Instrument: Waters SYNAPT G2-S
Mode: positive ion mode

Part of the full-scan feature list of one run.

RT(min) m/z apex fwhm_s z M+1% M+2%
12.59 542.3195 4.3e5 17 1 25 -
12.59 660.4864 3.0e5 14 1 33 -
12.59 704.5123 2.3e5 17 1 35 -
12.59 104.1073 1.9e5 12 - - -
12.59 748.5382 1.4e5 17 - - -
12.59 483.2464 7.0e4 17 - - -
12.59 792.5637 6.0e4 17 - - -
12.59 284.3305 5.1e4 14 - - -
12.59 548.2945 1.8e4 26 1 53 -
12.65 528.4082 1.2e6 17 1 27 -
12.65 572.4345 9.3e5 17 1 27 -
12.65 484.3825 9.2e5 17 - - -
12.65 616.4603 4.7e5 14 1 31 -
12.65 423.3300 4.5e5 17 - - -
12.65 467.3561 3.3e5 17 - - -
12.65 379.3041 3.3e5 17 - - -
12.65 401.2859 2.9e5 17 - - -
12.65 489.3378 1.7e5 17 - - -
12.65 533.3635 1.5e5 17 - - -
12.65 577.3897 9.9e4 17 - - -
12.65 133.0861 7.9e4 17 - - -
12.65 505.3111 5.8e4 21 - - -
12.65 566.3180 5.3e4 35 - - -
12.65 621.4160 5.2e4 14 - - -
12.65 239.1486 4.5e4 21 - - -
12.65 177.1119 4.3e4 17 - - -
12.65 279.2313 2.7e4 21 - - -
12.65 221.1379 1.4e4 17 - - -
12.73 184.0734 1.9e6 17 1 4 1
12.73 518.3197 6.4e5 21 1 23 -
12.73 599.4360 9.0e4 17 1 31 -
12.73 313.2730 6.9e4 26 1 20 -
12.73 125.0000 4.7e4 17 - - -
12.73 508.3377 3.0e4 21 - - -
12.79 547.3573 1.7e6 17 - - -
12.79 568.3356 7.3e5 17 1 26 -
12.79 528.3427 1.5e5 25 - - -
12.79 642.3590 1.2e5 17 - - -
12.79 303.2310 1.6e4 35 - - -
12.79 454.2910 1.4e4 16 - - -
12.88 496.3391 9.0e6 21 1 48 8
12.88 478.3276 8.9e5 21 1 23 -
12.88 104.1073 2.8e5 21 1 4 -
12.88 459.2467 6.3e4 16 1 24 -
12.94 570.2804 5.8e5 17 1 28 5
12.94 339.2886 1.6e5 17 - - -
12.94 592.2624 1.3e5 17 1 28 -
12.94 552.2697 1.1e5 12 1 29 -
12.94 502.2887 9.3e4 12 1 24 -
12.94 534.2933 8.0e4 30 - - -
12.94 385.2724 6.1e4 26 - - -
12.94 542.4242 4.8e4 12 - - -
12.94 498.3987 3.2e4 17 - - -
12.94 311.2358 2.4e4 17 - - -
12.94 465.2379 1.8e4 17 - - -
12.94 608.2355 1.5e4 17 - - -
12.94 419.2541 1.1e4 16 - - -
12.94 293.2254 1.1e4 17 - - -
12.94 398.2672 9.6e3 17 - - -
13.00 522.3547 8.7e6 16 1 49 8
13.00 504.3428 5.6e5 16 1 26 -
13.00 544.3353 4.7e5 16 1 24 -
13.00 560.3089 6.9e4 16 1 25 -
13.00 485.2619 6.5e4 16 - - -
13.00 487.2671 3.1e4 21 - - -
13.08 510.3534 4.2e5 17 1 25 -
13.08 546.2805 3.6e5 17 1 25 6
13.08 528.2696 8.9e4 17 1 29 -
13.08 568.2621 8.6e4 14 1 26 -
13.08 361.2723 4.8e4 17 1 23 -
13.08 106.0502 3.3e4 21 - - -
13.08 441.2381 3.0e4 17 1 27 -
13.08 269.2256 1.4e4 34 - - -
13.08 584.2351 1.2e4 26 - - -
13.08 502.3251 1.2e4 21 - - -
13.08 522.2798 1.1e4 21 - - -
13.08 374.2680 1.0e4 14 - - -
13.15 548.3688 5.6e5 17 1 28 -
13.15 764.5190 3.1e5 30 1 42 17
13.15 508.3741 2.2e5 12 - - -
13.15 570.3505 9.7e4 17 1 30 -
13.15 623.5006 7.9e4 30 1 43 11
13.15 532.3349 7.3e4 21 - - -
13.15 530.3562 4.9e4 12 1 29 -
13.23 756.5506 6.1e5 30 1 43 12
13.23 780.5492 3.4e5 30 1 42 -
13.23 565.3115 5.8e4 26 1 33 7
13.23 786.5008 5.7e4 30 1 43 -
13.23 583.3215 5.7e4 23 1 28 -
13.23 623.3140 5.6e4 30 1 30 8
13.23 730.5346 4.4e4 30 1 42 22
13.23 818.5062 3.8e4 34 1 46 -
13.23 507.3264 1.9e4 25 - - -
13.23 117.0703 1.6e4 26 - - -
13.23 802.4746 1.3e4 42 - - -
13.29 644.3745 2.2e5 18 - - -
13.29 790.5345 1.2e5 25 1 47 15
13.29 536.3689 1.1e5 18 1 28 -
13.29 311.2360 4.3e4 18 - - -
13.29 649.5163 3.2e4 25 1 47 13
13.29 558.3509 2.7e4 18 - - -
13.29 293.2251 1.4e4 18 - - -
13.38 184.0734 7.9e5 16 1 5 -
13.38 782.5653 7.0e5 44 1 43 11
13.38 341.3041 1.4e5 39 1 19 3
13.38 287.2361 3.1e4 16 - - -
13.38 125.0001 2.2e4 25 - - -
13.38 550.6262 1.1e4 21 1 38 -
13.44 779.5358 2.8e5 18 - - -
13.44 802.5322 2.2e5 30 1 46 -
13.44 820.5220 1.3e5 26 1 44 13
13.44 794.5070 1.1e5 30 1 46 13
13.44 285.2204 6.5e4 30 1 23 -
13.44 504.3042 5.3e4 13 1 25 -
13.44 812.5162 4.4e4 30 1 46 21
13.44 752.5172 4.2e4 30 1 39 -
13.44 768.5495 3.7e4 51 1 44 -
13.44 796.5427 2.6e4 34 1 50 51
13.44 745.4747 2.5e4 18 1 54 -
13.44 719.4592 2.2e4 26 - - -
13.44 301.2152 2.1e4 13 - - -
13.44 824.5123 1.3e4 21 1 50 -
13.44 743.4596 1.2e4 34 - - -
13.44 436.3535 1.1e4 13 - - -
13.44 520.2770 1.0e4 16 - - -
13.44 461.2626 9.5e3 16 - - -
13.50 524.3699 8.9e6 21 1 52 9
13.50 506.3588 6.7e5 16 1 26 4
13.50 482.3225 2.1e5 16 1 22 -
13.50 104.1073 1.9e5 13 - - -
13.50 464.3119 9.6e4 16 1 23 -
13.50 279.2309 1.3e4 21 - - -
13.59 546.3510 3.1e6 26 1 27 4
13.59 562.3248 6.3e5 26 1 25 9
13.59 487.2777 2.9e5 21 1 22 4
13.59 627.4679 3.0e4 16 - - -
13.59 337.2733 2.2e4 35 - - -
13.59 503.2516 1.7e4 21 1 27 -
13.65 550.3845 3.3e5 18 1 27 8
13.65 572.3663 1.1e5 18 1 28 23
13.65 650.4361 5.0e4 13 - - -
13.65 588.3425 2.8e4 21 - - -
13.65 513.2931 1.7e4 21 - - -
13.73 828.5478 6.0e6 18 1 51 14
13.73 844.5219 1.1e6 30 1 46 18
13.73 769.4743 2.5e5 18 1 44 12
13.73 786.5969 6.6e4 83 1 45 13
13.73 672.4180 4.8e4 13 - - -
13.73 645.4819 4.5e4 18 1 43 -
13.73 785.4486 4.0e4 30 1 46 14
13.73 794.5642 2.3e4 48 1 53 14
13.73 822.5585 2.0e4 60 1 53 -
13.73 806.5089 1.2e4 30 - - -
13.73 772.5427 1.1e4 39 1 43 -
13.73 807.6184 1.1e4 39 - - -
13.73 806.7609 1.1e4 25 - - -
13.73 829.6093 1.1e4 21 - - -
13.73 807.5154 1.0e4 39 - - -
13.73 480.3788 9.1e3 18 - - -
13.80 806.5659 5.8e6 39 1 50 15
13.80 269.2257 1.8e5 14 - - -
13.80 287.2356 1.3e4 18 - - -
13.94 313.2727 4.5e4 18 - - -
13.94 774.4895 3.4e4 18 - - -
13.94 814.5310 1.6e4 21 1 40 -
13.94 410.2344 1.1e4 21 - - -
14.00 762.5037 9.5e4 16 1 45 -
14.00 339.2886 4.5e4 25 - - -
14.00 784.4864 3.0e4 21 1 49 -
14.00 621.4849 2.9e4 16 1 26 -
14.00 510.3896 2.9e4 35 1 29 -
14.00 817.5388 1.7e4 30 - - -
14.00 610.1814 1.1e4 16 1 52 39
14.09 538.3844 8.9e4 35 1 28 6
14.09 816.5391 3.8e4 30 1 28 -
14.15 838.5230 1.3e4 34 1 52 -
14.15 678.4682 1.2e4 26 1 45 -
14.23 832.5805 7.1e5 48 1 46 14
14.23 560.3661 6.9e4 18 1 29 -
14.23 795.5017 4.1e4 30 1 34 14
14.23 828.6687 2.4e4 18 - - -
14.23 647.4984 2.2e4 26 1 42 -
14.23 532.3716 2.1e4 18 - - -
14.23 798.5570 2.0e4 51 1 38 -
14.23 824.5608 1.9e4 21 1 44 -
14.23 700.4482 1.4e4 18 1 45 -
14.23 838.5155 1.4e4 30 1 49 -
14.23 576.3400 1.3e4 39 - - -
14.23 828.4865 1.3e4 18 - - -
14.23 748.5260 1.2e4 25 1 61 -
14.23 704.4821 1.1e4 21 1 46 -
14.23 828.5994 1.0e4 48 - - -
14.29 826.5318 9.7e5 18 1 47 -
14.29 778.5328 4.2e5 21 - - -
14.29 810.5942 2.3e5 65 1 43 15
14.29 802.5313 2.2e5 39 1 44 -
14.29 842.5057 1.7e5 30 1 48 -
14.29 800.5163 1.4e5 18 1 46 -
14.29 776.5163 1.1e5 18 1 44 -
14.29 546.3505 7.9e4 14 1 26 9
14.29 848.5516 5.7e4 25 1 46 -
14.29 810.5027 4.8e4 18 1 46 49
14.29 767.4590 3.7e4 18 1 52 -
14.29 816.4901 2.7e4 25 1 59 -
14.29 792.4900 2.3e4 30 1 48 -
14.29 685.4323 1.9e4 18 1 50 -
14.29 750.5015 1.8e4 18 - - -
14.29 518.3192 1.8e4 18 1 31 -
14.29 726.4643 1.6e4 18 - - -
14.29 796.5462 1.2e4 44 1 79 -
14.29 836.6082 1.2e4 51 1 41 24
14.29 743.4584 1.0e4 39 - - -
14.29 728.5182 1.0e4 39 1 46 -
14.29 719.4585 1.0e4 25 1 56 -
14.29 773.5068 1.0e4 21 1 69 -
14.29 836.5361 1.0e4 39 - - -
14.29 487.2773 9.9e3 21 - - -
14.38 643.2822 1.3e5 42 1 29 -
14.38 754.5341 8.2e4 39 1 64 -
14.38 665.2638 2.1e4 39 1 33 -
14.38 585.2795 1.5e4 51 1 31 -
14.38 681.2373 1.0e4 35 1 33 23
14.38 660.2594 1.0e4 51 - - -
14.38 821.5636 9.3e3 12 - - -
14.44 740.5187 1.9e5 25 1 42 11
14.44 603.2902 1.1e5 51 1 30 7
14.44 762.5009 7.7e4 21 1 43 -
14.44 599.5003 7.5e4 21 1 41 11
14.44 361.2723 3.5e4 60 1 26 -
14.44 778.4741 2.4e4 16 1 49 21
14.44 269.2257 1.4e4 51 1 22 -
14.44 759.2185 8.8e3 72 1 77 -
14.50 766.5336 1.9e5 26 1 42 13
14.50 788.5177 7.1e4 35 1 45 -
14.50 625.5155 4.9e4 21 1 45 19
14.50 804.4907 2.3e4 21 1 49 31
14.50 279.0924 1.2e4 137 1 23 -
14.59 744.5499 6.8e4 30 1 41 13
14.59 579.2668 3.2e4 25 1 31 -
14.59 385.2723 2.0e4 111 1 27 -
14.59 539.2745 1.9e4 21 1 31 -
14.59 774.5590 1.4e4 56 1 50 -
14.59 782.5056 1.3e4 56 - - -
14.59 521.2637 1.1e4 25 1 30 -
14.65 830.5645 1.0e6 42 1 49 -
14.65 770.5652 5.1e4 30 1 48 -
14.65 738.5033 4.4e4 17 1 45 -
14.65 597.4847 1.9e4 17 1 41 -
14.65 793.4770 1.7e4 26 - - -
14.65 808.5147 1.2e4 52 1 44 -
14.65 758.2178 1.1e4 72 - - -
14.73 619.2848 1.5e4 17 1 36 -
14.79 552.3996 6.5e4 39 1 42 9
14.79 436.2475 1.3e4 17 1 25 -
14.88 782.5654 4.0e6 34 1 46 11
14.88 434.2341 7.9e4 16 1 25 -
14.88 456.2158 3.2e4 21 1 26 -
14.88 309.2202 1.8e4 21 1 18 -
14.88 478.1976 1.6e4 26 - - -
14.88 494.1712 1.1e4 21 1 28 -
14.88 472.1893 1.0e4 26 - - -
14.94 808.5803 8.0e5 39 1 46 -
14.94 782.6836 5.5e4 25 1 29 -
15.00 804.5477 3.2e6 16 1 46 -
15.00 663.4508 2.3e6 16 1 43 9
15.00 820.5212 6.6e5 34 1 44 16
15.00 685.4323 5.8e5 16 1 42 8
15.00 802.5317 3.6e5 46 1 45 -
15.00 607.3884 3.2e5 16 1 38 8
15.00 701.4063 1.7e5 16 1 43 15
15.00 846.5345 1.3e5 51 1 45 -
15.00 495.2637 1.2e5 16 1 28 10
15.00 745.4739 1.0e5 16 1 43 11
15.00 327.0771 9.6e4 16 - - -
15.00 383.1392 9.1e4 16 - - -
15.00 551.3260 9.1e4 16 1 34 -
15.00 439.2014 8.8e4 16 1 26 -
15.00 574.3814 3.6e4 16 1 31 -
15.00 812.5369 3.1e4 21 1 45 -
15.00 790.5553 2.8e4 42 - - -
15.00 771.4891 2.3e4 16 1 44 -
15.00 761.4482 2.3e4 39 1 49 17
15.00 621.4823 2.0e4 21 1 42 -
15.00 531.2670 1.6e4 21 1 30 -
15.00 337.2725 1.5e4 42 1 23 -
15.00 251.0461 1.3e4 16 - - -
15.00 838.5519 1.3e4 72 1 49 -
15.00 473.2642 1.2e4 26 1 26 -
15.00 412.2499 1.1e4 26 - - -
15.00 546.3497 1.0e4 16 - - -
15.00 363.1704 1.0e4 25 - - -
15.08 738.5019 4.9e4 30 1 49 -
15.08 597.4850 2.0e4 17 1 42 -
15.08 760.4852 1.9e4 35 1 42 -
15.08 786.5010 1.5e4 35 1 45 -
15.08 388.2498 1.1e4 21 - - -
15.15 760.5799 2.2e5 56 1 44 11
15.15 764.5181 4.1e4 39 1 49 -
15.15 623.4997 1.8e4 60 1 41 -
15.15 714.5027 1.2e4 17 1 47 -
15.15 788.5407 9.3e3 34 1 36 -
15.15 814.5549 8.9e3 60 - - -
15.23 792.5514 6.2e4 30 1 43 -
15.23 835.5873 2.2e4 35 - - -
15.23 791.5586 2.0e4 44 - - -
15.23 814.5320 1.8e4 39 1 50 -
15.29 806.5649 9.7e5 30 1 46 -
15.29 716.5190 5.1e4 17 1 43 13
15.29 742.5342 3.7e4 21 1 44 -
15.29 818.5656 3.2e4 25 1 49 -
15.29 575.5007 2.9e4 17 1 37 11
15.29 820.5785 2.5e4 34 1 43 -
15.29 814.5415 2.3e4 46 1 38 -
15.29 601.5156 1.6e4 21 - - -
15.29 772.5090 1.2e4 30 - - -
15.29 842.5617 1.1e4 34 - - -
15.29 830.5063 9.4e3 42 - - -
15.29 780.4943 9.1e3 14 1 39 -
15.29 800.5355 9.1e3 51 1 24 -
15.38 828.5474 2.5e5 26 1 47 -
15.38 844.5217 1.8e5 26 1 45 -
15.38 849.5028 1.8e4 42 - - -
15.38 704.5160 1.4e4 16 1 26 -
15.44 732.5499 1.7e5 21 1 40 12
15.44 769.4789 1.8e4 21 - - -
15.44 831.4945 1.7e4 55 1 58 21
15.44 743.4590 1.3e4 42 1 52 -
15.50 780.5497 1.1e6 39 1 44 -
15.50 818.5060 1.8e5 25 1 44 -
15.50 643.2824 1.8e5 16 1 28 -
15.50 623.3139 1.5e5 16 1 26 6
15.50 595.2827 1.5e5 16 1 24 5
15.50 645.2956 8.5e4 16 1 28 -
15.50 730.5346 6.9e4 26 1 45 -
15.50 770.5048 4.8e4 21 1 43 -
15.50 659.2546 4.1e4 26 1 31 -
15.50 617.2645 3.8e4 16 - - -
15.50 665.2640 3.4e4 16 1 30 -
15.50 639.2848 3.3e4 25 1 25 14
15.50 661.2682 3.2e4 25 1 28 -
15.50 611.2563 3.1e4 16 1 29 -
15.50 752.5162 2.5e4 26 1 43 -
15.50 768.4898 2.1e4 26 - - -
15.50 681.2383 1.8e4 17 1 31 -
15.50 667.2787 1.4e4 16 - - -
15.50 363.2876 1.3e4 21 - - -
15.50 759.4324 1.2e4 21 1 43 -
15.50 619.2820 1.2e4 16 - - -
15.58 758.5658 1.5e6 17 1 43 -
15.58 796.5214 4.2e5 17 1 40 20
15.58 756.5502 3.7e5 21 1 42 -
15.58 778.5320 1.2e5 25 1 45 -
15.58 341.3040 1.2e5 25 1 21 2
15.58 313.2728 1.1e5 17 1 18 -
15.58 603.2901 1.1e5 21 1 29 16
15.58 794.5061 9.8e4 17 1 41 -
15.58 621.2989 7.0e4 17 1 29 -
15.58 565.3111 6.2e4 21 1 28 6
15.58 339.2884 5.6e4 21 1 21 -
15.58 583.3213 5.2e4 25 1 27 5
15.58 537.2803 5.0e4 17 1 25 -
15.58 555.2905 3.1e4 17 1 31 -
15.58 563.2952 2.7e4 21 1 33 -
15.58 849.5367 2.4e4 17 - - -
15.58 581.3057 2.3e4 17 1 28 -
15.58 823.5390 2.3e4 21 1 83 22
15.58 721.4742 2.1e4 17 1 42 -
15.58 737.4479 1.7e4 17 1 35 -
15.58 808.5074 1.7e4 21 1 43 -
15.58 269.2256 1.4e4 21 - - -
15.58 585.2799 1.4e4 21 - - -
15.58 520.2625 1.3e4 17 1 22 -
15.64 526.3115 2.1e4 17 - - -
15.64 498.2805 2.0e4 17 1 24 -
15.64 480.2707 1.3e4 17 - - -
15.64 508.3014 1.0e4 17 - - -
15.73 546.2794 1.4e4 17 - - -
15.73 570.2789 1.0e4 22 - - -
15.93 808.7907 1.8e4 16 - - -
15.93 808.8397 1.4e4 16 - - -
15.93 814.4026 1.3e4 21 - - -
15.93 814.3364 1.1e4 12 - - -
15.93 814.2712 1.0e4 21 - - -
15.93 808.5883 9.3e3 21 - - -
16.00 808.8917 2.4e4 24 - - -
16.00 808.7422 1.4e4 16 - - -
16.00 808.9432 1.4e4 16 - - -
16.00 770.3699 1.1e4 16 - - -
16.00 809.0420 1.0e4 16 - - -
16.00 770.4229 9.1e3 24 - - -
16.00 808.6405 9.1e3 21 - - -
16.00 770.2260 9.1e3 12 - - -
16.08 113.9638 1.9e4 17 - - -
16.14 246.8617 3.8e4 17 - - -
